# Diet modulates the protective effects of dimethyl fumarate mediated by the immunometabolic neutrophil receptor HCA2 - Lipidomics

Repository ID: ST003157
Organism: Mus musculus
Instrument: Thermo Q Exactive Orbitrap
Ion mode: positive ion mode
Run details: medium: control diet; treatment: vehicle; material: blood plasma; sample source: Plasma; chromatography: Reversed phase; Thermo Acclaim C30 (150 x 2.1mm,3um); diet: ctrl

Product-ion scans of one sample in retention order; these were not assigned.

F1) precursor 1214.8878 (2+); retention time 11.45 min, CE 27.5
625.518/999
808.583/851
749.509/572
809.589/500
626.523/448
651.536/343
650.522/307
750.516/280
649.521/265
603.540/235

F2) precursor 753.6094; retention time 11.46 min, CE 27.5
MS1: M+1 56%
184.074/999
91.954/113
91.947/42
86.097/37
71.086/29
57.070/23
507.077/22
99.117/17
230.998/13

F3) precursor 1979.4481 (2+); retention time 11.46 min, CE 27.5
808.584/999
625.517/613
809.581/539
749.513/352
750.517/251
626.527/248
810.595/216
603.535/188
1558.156/185
1446.810/165

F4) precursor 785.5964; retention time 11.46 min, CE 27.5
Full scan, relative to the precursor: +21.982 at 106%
184.074/999
91.952/65
86.097/44
185.077/43
515.236/27
362.384/21
436.262/19
87.103/16

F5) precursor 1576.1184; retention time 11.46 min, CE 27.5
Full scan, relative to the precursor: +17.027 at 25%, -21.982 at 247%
184.074/999
625.519/470
808.585/201
749.510/187
146.982/184
185.078/180
603.538/117
186.078/96
125.000/46
626.525/43

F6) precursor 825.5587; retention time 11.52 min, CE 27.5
184.074/999
185.078/127
162.956/105
86.097/92
91.949/42
91.956/18
766.480/17
163.960/15
86.092/14
87.100/12

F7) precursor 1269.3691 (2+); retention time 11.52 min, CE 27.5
808.585/999
625.519/636
749.511/576
809.592/337
626.525/206
750.525/148
603.542/118
644.676/98
396.840/77
435.338/76

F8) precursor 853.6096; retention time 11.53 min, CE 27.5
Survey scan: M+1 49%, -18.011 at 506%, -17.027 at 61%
91.951/999
490.918/254
169.954/252
184.076/251
236.128/219

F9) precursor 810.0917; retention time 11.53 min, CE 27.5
184.074/999
146.982/508
626.522/203
86.097/191
604.540/77
750.515/35
147.986/33
625.518/29
627.524/25
95.086/20

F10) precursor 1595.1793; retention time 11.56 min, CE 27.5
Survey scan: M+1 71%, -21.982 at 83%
625.519/999
146.982/723
626.523/650
808.581/453
749.512/434
809.589/373
750.520/327
603.536/323
604.538/169
198.090/69

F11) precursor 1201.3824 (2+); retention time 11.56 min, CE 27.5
625.518/999
808.584/777
749.512/692
809.587/336
626.521/327
603.536/302
750.514/220
604.541/93
2206.812/51
1620.219/50

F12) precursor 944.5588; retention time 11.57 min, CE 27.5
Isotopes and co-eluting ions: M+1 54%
146.982/999
625.519/926
86.097/442
808.584/415
749.516/399
603.534/298
91.952/218
305.124/63
250.799/61
696.344/55

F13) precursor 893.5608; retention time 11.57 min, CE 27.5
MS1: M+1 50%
146.982/999
625.517/913
749.511/508
86.097/396
91.951/390
808.579/316
710.581/284
603.537/222
464.336/103
575.233/99

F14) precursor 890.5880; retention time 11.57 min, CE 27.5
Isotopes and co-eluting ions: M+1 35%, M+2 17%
146.982/999
625.520/864
86.097/376
91.949/348
749.507/297
603.536/290
184.073/192
808.577/185
350.435/119
243.810/119

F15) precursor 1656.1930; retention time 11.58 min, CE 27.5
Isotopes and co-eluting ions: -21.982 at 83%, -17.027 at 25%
146.982/999
749.511/822
625.522/719
1295.306/489
948.665/486
1306.479/466
424.578/451
453.619/408
404.035/405
430.633/395

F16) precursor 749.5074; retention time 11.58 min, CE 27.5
184.074/999
185.077/142
146.982/41
86.097/28
91.950/20
60.081/15
125.000/12

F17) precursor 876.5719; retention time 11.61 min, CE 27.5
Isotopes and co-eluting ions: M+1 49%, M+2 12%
146.982/999
625.518/888
749.511/412
86.097/387
808.585/277
603.537/253
465.237/44
91.953/35
95.086/27
184.075/21

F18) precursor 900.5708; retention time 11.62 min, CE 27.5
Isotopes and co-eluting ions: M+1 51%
649.518/999
146.982/407
773.508/344
86.097/303
91.949/235
832.582/148
91.955/129
627.537/110
675.584/88
814.859/86

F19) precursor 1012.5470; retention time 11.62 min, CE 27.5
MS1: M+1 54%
146.982/999
625.513/873
808.595/706
749.506/696
91.952/610
86.097/434
603.532/264
149.963/171
184.798/151
129.918/150

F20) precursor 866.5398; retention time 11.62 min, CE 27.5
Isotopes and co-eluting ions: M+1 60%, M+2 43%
146.982/999
625.517/547
184.074/487
86.097/411
91.952/313
749.505/304
603.534/258
808.578/213
237.737/141
779.503/135

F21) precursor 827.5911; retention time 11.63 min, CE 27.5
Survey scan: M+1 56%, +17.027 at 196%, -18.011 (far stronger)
184.074/999
185.078/347
186.078/227
91.948/144
91.954/139
86.097/109
331.046/81
200.882/77
776.144/77
466.305/74

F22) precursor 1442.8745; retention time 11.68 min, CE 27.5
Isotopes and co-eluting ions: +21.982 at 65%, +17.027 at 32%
204.087/999
186.077/658
264.269/460
250.254/422
138.055/325
290.088/261
126.055/208
144.066/206
590.585/167
625.515/165

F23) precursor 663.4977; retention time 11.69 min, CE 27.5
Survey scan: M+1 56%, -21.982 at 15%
495.266/999
663.499/768
551.331/468
439.205/337
91.950/327
91.955/162
119.886/121
271.806/111
435.975/108
616.624/104

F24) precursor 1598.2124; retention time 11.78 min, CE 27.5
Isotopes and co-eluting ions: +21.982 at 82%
184.074/999
185.078/57
125.000/32
198.090/20
146.982/19
813.624/18
786.606/17
787.615/17
651.539/17
1125.487/11

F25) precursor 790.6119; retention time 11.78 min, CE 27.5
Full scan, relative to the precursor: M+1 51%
184.074/999
86.097/34
185.078/25
186.078/18
125.001/14
91.953/11

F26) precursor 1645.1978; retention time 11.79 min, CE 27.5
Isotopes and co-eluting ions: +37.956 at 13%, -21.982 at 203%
651.534/999
146.982/718
775.531/518
834.605/436
675.537/399
184.073/352
652.541/302
629.550/300
625.527/176
626.528/171

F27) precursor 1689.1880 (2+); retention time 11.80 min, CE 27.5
651.532/999
834.602/882
775.529/656
835.607/592
808.585/590
749.513/479
652.538/336
809.588/307
776.529/290
3213.259/271

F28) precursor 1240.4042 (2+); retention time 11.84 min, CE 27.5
651.534/999
834.600/624
775.528/577
652.537/273
835.603/231
776.532/214
629.553/188
630.558/56
491.256/37
469.276/24

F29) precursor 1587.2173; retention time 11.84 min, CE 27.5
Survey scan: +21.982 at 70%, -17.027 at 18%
184.074/999
185.077/54
146.981/30
834.589/27
125.000/25
1001.415/24
711.809/24
841.618/24
526.096/22
719.715/21

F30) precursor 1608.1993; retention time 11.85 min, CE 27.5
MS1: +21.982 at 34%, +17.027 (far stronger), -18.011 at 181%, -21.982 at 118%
184.074/999
651.536/629
146.982/594
834.603/353
775.531/303
613.520/288
737.517/241
629.563/218
796.580/195
1217.881/110

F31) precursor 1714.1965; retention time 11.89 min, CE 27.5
651.535/999
775.526/739
834.599/708
146.982/553
629.551/171
652.541/151
1053.731/150
1539.903/130
565.172/130
312.774/108

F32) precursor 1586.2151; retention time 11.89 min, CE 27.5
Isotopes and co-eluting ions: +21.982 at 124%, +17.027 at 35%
184.074/999
146.983/51
812.623/42
590.693/38
125.000/25
230.426/25
182.348/21
174.591/21

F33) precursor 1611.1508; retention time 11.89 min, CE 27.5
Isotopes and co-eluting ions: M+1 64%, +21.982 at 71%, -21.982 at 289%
651.535/999
184.074/742
146.982/721
652.534/642
775.524/421
834.602/417
776.537/310
835.608/277
629.553/188
1539.325/141

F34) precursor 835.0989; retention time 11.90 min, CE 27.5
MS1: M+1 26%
146.982/999
651.534/542
86.097/390
91.951/176
629.550/159
184.074/157
775.522/99
652.536/97
95.086/40
491.252/38

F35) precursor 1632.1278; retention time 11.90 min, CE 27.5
651.536/999
184.074/911
146.982/458
834.609/332
775.526/254
820.522/151
652.531/101
1295.165/97
1076.889/92
410.991/82

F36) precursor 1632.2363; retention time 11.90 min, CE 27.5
184.074/999
651.535/905
775.525/463
146.982/400
834.605/292
629.553/202
820.525/115
1431.255/92
796.937/83
928.302/74

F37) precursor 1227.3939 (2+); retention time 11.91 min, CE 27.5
651.534/999
775.532/719
834.600/709
652.540/369
808.589/292
776.538/289
625.522/279
749.512/233
626.525/169
629.554/156

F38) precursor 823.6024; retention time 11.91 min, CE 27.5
184.074/999
185.077/154
146.982/150
640.535/80
86.097/78
186.078/55
91.950/48
618.552/35
764.532/17
184.098/14

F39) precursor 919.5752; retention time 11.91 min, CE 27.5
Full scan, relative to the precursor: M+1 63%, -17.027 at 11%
651.535/999
146.982/684
834.599/412
775.523/405
91.951/388
86.097/266
629.555/142
165.185/95
172.105/88
447.809/86

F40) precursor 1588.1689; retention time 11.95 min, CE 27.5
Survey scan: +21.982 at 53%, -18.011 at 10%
184.074/999
834.594/42
185.077/38
651.523/32
581.189/32
146.982/32
562.829/32
1240.676/32
682.676/31
463.724/31

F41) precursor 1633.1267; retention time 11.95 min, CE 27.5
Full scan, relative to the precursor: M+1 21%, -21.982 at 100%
184.074/999
651.534/856
146.982/694
652.543/502
775.533/300
834.613/256
835.595/242
1629.900/218
629.551/215
861.865/202

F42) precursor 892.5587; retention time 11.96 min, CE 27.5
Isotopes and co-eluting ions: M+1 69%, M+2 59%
651.533/999
146.982/883
775.523/481
91.949/321
86.097/306
629.550/255
834.594/230
91.955/217
380.882/130
641.532/119

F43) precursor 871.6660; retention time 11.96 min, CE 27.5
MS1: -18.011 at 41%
184.074/999
91.949/331
146.983/125
267.141/123
552.350/114
86.097/103

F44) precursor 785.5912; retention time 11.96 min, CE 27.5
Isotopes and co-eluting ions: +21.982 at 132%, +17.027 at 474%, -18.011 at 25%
184.074/999
91.954/120
185.078/115
91.948/79
86.097/42
162.956/29
125.000/27
255.155/25
412.181/25
109.101/24

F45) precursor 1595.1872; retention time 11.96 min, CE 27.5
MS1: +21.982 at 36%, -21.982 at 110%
184.074/999
146.982/789
670.330/367
834.585/361
276.216/294
224.917/261
194.594/239
160.578/228
131.917/200
129.278/189

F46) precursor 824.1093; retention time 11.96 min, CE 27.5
184.074/999
146.982/62
86.097/60
185.078/32
640.534/25
91.951/21
125.000/11

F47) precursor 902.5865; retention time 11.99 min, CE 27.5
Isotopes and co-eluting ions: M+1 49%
651.534/999
146.982/844
775.527/426
86.097/362
834.602/275
629.553/217
491.254/40
91.950/33
71.073/22
469.268/19

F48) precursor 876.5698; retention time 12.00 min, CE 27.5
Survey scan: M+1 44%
146.982/999
625.519/861
86.097/348
749.515/267
808.589/233
603.535/226
91.952/166
184.074/70
361.108/51
89.060/47

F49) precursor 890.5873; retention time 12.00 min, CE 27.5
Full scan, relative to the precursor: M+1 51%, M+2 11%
146.982/999
639.534/774
91.951/652
86.097/436
763.531/389
822.591/294
617.551/262
393.712/97
625.520/95
529.693/91

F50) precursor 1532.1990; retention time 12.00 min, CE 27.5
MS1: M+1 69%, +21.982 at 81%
184.074/999
146.983/113
1013.917/80
779.521/76
253.126/69

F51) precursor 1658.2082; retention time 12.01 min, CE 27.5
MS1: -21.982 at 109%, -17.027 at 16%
651.535/999
663.537/764
834.605/404
787.524/323
146.982/304
775.522/303
881.978/273
620.720/267
697.688/240
675.398/236

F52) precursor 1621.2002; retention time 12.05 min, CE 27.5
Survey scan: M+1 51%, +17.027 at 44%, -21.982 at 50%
651.534/999
146.982/934
625.523/737
652.537/682
750.518/574
506.796/509
776.538/498
775.529/468
834.591/443
904.006/432

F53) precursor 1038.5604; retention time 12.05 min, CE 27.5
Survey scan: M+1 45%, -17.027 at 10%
651.537/999
91.949/677
146.982/640
834.596/533
775.525/516
91.955/430
774.975/195
573.753/155
328.081/154
342.024/145

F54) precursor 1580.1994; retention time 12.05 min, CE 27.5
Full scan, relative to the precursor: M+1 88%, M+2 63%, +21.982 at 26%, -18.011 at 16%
651.531/999
709.521/807
146.982/599
775.533/552
834.596/476
1495.423/367
184.074/367
1117.632/300
273.424/274
768.592/268

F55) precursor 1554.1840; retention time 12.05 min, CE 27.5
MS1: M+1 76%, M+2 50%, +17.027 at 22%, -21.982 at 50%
146.982/999
683.503/980
625.517/956
709.523/858
651.539/777
742.576/589
1195.117/506
521.115/491
428.159/471
402.726/414

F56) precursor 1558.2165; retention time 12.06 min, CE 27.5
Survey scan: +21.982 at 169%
184.074/999
367.394/74
146.982/68
191.049/66
210.869/63
164.451/53
126.067/47
115.148/38

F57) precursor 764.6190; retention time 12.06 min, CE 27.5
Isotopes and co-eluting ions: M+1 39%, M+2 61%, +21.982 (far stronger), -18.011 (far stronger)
184.074/999
91.949/126
91.955/92
569.563/50
141.160/45
108.929/41
193.180/40
518.413/40
374.303/40

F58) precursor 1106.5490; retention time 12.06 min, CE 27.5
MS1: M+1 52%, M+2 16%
651.532/999
834.597/694
91.950/668
146.982/612
775.519/540
252.802/266
197.134/214

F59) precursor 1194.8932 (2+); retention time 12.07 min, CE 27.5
834.607/999
1823.589/801
1890.883/772
1441.019/772
1993.993/756
1330.454/708
903.975/683
1328.564/657
668.398/584
681.084/574

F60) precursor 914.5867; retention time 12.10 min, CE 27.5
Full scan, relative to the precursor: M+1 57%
663.535/999
146.982/440
787.529/310
86.097/279
846.601/184
91.951/127
355.323/81
641.553/81
489.236/47
71.086/35

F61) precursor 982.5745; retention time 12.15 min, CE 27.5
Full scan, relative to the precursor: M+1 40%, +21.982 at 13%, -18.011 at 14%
91.951/999
663.532/607
146.982/253
846.596/231
787.517/184
86.097/180
600.697/132
297.241/110
394.789/107

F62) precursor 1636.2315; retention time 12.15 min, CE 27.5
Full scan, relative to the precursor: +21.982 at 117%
184.074/999
927.233/220
1003.823/216
290.872/198
370.332/197
539.773/191
253.579/155
370.156/149
303.485/149
216.432/148

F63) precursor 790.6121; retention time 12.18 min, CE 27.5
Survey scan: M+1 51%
184.074/999
86.097/36
91.953/13
125.000/13

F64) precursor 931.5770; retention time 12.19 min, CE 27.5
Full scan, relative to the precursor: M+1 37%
91.951/999
663.530/369
86.097/293
787.526/242
528.786/238
286.989/238
543.869/221
146.936/198
91.956/191
87.993/181

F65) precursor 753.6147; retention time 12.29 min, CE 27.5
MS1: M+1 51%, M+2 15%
184.074/999
91.951/145
629.425/38
136.879/29
103.108/27

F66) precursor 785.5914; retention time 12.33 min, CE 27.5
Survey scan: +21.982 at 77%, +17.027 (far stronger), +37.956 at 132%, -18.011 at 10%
184.074/999
91.952/107
146.983/102
185.077/73
86.097/62
379.237/34
165.926/25
72.962/24

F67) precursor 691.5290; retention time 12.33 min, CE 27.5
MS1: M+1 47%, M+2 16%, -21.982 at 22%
691.531/999
91.952/729
184.074/577
270.000/245
420.832/236
196.099/228
282.063/227
382.855/225
204.889/211
205.179/202

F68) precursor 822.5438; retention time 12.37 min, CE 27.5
146.982/999
184.074/624
639.534/465
86.097/348
617.552/164
763.528/104
465.240/36
81.070/35
95.086/34
71.059/25

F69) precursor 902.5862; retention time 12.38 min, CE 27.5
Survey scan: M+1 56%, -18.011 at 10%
651.536/999
146.982/778
91.951/333
775.526/259
834.595/243
86.097/201
593.072/170
580.072/141
491.255/134
194.225/120

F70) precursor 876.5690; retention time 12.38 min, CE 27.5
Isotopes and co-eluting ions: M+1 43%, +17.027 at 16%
91.952/999
146.982/852
625.516/607
184.074/431
86.097/322
749.498/303
808.583/242
162.955/212
723.902/211
427.181/200

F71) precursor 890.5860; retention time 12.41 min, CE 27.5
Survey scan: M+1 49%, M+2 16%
146.982/999
639.534/953
763.527/363
86.097/301
822.605/275
617.552/264
184.074/162
465.239/70
91.948/52
91.954/52

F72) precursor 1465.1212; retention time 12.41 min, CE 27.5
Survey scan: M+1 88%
639.533/999
146.982/807
264.269/590
763.521/348
822.596/276
617.547/247
204.088/245
186.077/145
1137.815/124
1059.145/119

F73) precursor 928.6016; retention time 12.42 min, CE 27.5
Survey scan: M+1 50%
677.550/999
146.982/787
91.950/641
801.539/352
655.565/273
86.096/245
404.689/183
367.954/177
895.658/176
643.853/174

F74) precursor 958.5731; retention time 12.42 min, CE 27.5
599.508/999
639.538/765
313.274/735
146.983/705
219.176/412
763.523/405
91.949/348
617.554/267
86.097/216
822.591/178

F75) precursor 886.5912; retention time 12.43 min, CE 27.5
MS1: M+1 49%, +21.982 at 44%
759.529/999
635.537/723
146.982/698
86.097/655
91.954/655
703.569/521
663.668/258
188.959/251
496.504/250
415.986/248

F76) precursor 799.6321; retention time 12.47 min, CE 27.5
184.074/999
185.078/165
186.078/97
86.097/42
91.954/38
91.948/26
125.000/18

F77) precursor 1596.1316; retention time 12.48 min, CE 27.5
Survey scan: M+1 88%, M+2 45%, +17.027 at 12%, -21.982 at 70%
639.531/999
184.074/956
1198.804/758
146.982/603
763.531/581
822.600/468
796.537/366
617.555/346
587.412/306
983.742/299

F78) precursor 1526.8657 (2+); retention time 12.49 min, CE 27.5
1197.797/999
1526.878/364
1508.853/130
352.063/127
1305.766/94
2961.918/78
662.498/55
706.333/49
286.681/40

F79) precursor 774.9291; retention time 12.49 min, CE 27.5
184.074/999
120.967/136
164.009/125
633.523/111
352.064/98
185.078/79
91.952/67
463.222/54
86.097/46
731.496/41

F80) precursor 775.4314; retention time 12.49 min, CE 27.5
184.074/999
164.009/233
352.063/219
120.967/215
185.078/158
634.525/128
91.949/120
732.503/97
464.230/49
86.097/46

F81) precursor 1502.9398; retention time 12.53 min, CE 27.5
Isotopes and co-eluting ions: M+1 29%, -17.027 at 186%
204.087/999
186.076/450
264.269/398
126.055/339
265.272/303
205.090/236
138.055/172
144.066/166
728.279/145
139.592/117

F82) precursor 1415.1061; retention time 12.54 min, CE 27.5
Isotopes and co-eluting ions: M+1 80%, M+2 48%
639.536/999
146.982/675
763.526/488
711.551/345
1313.830/296
980.997/286
205.161/280
251.843/221
435.771/219
273.737/214

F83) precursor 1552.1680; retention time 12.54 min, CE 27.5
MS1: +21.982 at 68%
184.074/999
797.125/107
536.165/91
252.412/71
200.895/61
159.286/58
119.551/46

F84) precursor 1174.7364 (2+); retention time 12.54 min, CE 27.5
1197.799/999
639.535/617
1198.804/591
822.582/367
763.532/338
1768.947/199
1526.873/198
1045.069/162
614.998/153
342.294/145

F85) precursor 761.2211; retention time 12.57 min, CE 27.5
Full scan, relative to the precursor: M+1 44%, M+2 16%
184.074/999
299.062/520
300.063/480
301.060/383
167.056/369
91.058/357
361.027/269
360.029/241
239.096/227
359.030/207

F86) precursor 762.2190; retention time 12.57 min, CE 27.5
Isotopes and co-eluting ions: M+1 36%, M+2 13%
184.074/999
301.060/385
299.063/277
91.058/243
361.027/238
167.056/230
300.063/209
239.096/132
241.093/128
302.061/111

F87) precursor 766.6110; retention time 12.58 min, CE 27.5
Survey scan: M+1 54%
184.074/999
86.097/32
125.000/12

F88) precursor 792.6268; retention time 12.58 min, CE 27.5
184.074/999
146.982/311
86.097/167
733.512/85
307.302/76
186.078/70
91.949/62
185.078/59
91.955/39
81.070/38

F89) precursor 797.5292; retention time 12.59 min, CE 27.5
184.074/999
185.077/112
86.097/38
125.000/12
104.107/11

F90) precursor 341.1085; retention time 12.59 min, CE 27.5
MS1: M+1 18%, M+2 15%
299.063/999
91.952/663
165.449/150
80.187/149
152.285/146
240.315/143
92.614/140
216.914/132
74.176/131
63.794/124

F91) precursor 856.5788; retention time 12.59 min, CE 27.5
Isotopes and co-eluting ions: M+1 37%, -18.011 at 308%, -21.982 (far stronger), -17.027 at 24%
91.951/999
146.982/680
184.074/591
673.524/364
729.523/266
623.284/258
567.179/248
350.103/237
511.562/235
86.097/229

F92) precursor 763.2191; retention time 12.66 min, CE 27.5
184.074/999
185.077/64
86.097/36
125.000/13

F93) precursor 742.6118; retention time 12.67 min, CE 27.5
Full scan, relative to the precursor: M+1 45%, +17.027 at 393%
184.074/999
91.950/72
86.097/48
277.211/26
71.086/24
146.983/24
57.070/21
142.998/20
115.126/19
56.930/18

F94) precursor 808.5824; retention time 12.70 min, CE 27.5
146.982/999
625.586/911
86.097/560
184.074/493
749.571/357
624.573/151
603.533/93
87.100/49
91.954/42
91.948/42

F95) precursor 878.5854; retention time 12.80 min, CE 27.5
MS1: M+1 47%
146.982/999
627.534/611
86.097/323
751.526/297
810.601/266
605.553/255
695.567/92
91.955/90
91.948/74
467.256/32

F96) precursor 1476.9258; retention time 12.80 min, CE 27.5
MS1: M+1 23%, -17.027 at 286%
204.087/999
186.077/489
264.270/386
265.274/273
205.090/208
1233.949/161
290.089/136
126.055/131
449.786/130
483.463/126

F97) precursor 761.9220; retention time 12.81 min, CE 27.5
184.074/999
185.077/114
186.078/40
86.097/38
60.081/14
125.000/13
352.063/13

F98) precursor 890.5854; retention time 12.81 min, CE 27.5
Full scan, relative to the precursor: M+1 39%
184.074/999
146.982/952
639.532/811
91.954/617
763.528/412
91.948/390
822.597/317
86.096/305
778.419/264
582.392/249

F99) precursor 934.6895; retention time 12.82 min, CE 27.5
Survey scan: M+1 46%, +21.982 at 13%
575.503/999
91.954/739
798.535/354
219.174/194
534.187/167
475.775/162
146.982/158
749.354/157
529.843/156
241.997/154

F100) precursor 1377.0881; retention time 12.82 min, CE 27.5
146.982/999
601.519/612
725.510/444
784.584/314
579.537/240
133.123/65
1370.811/61
930.534/58
555.878/56
129.140/50
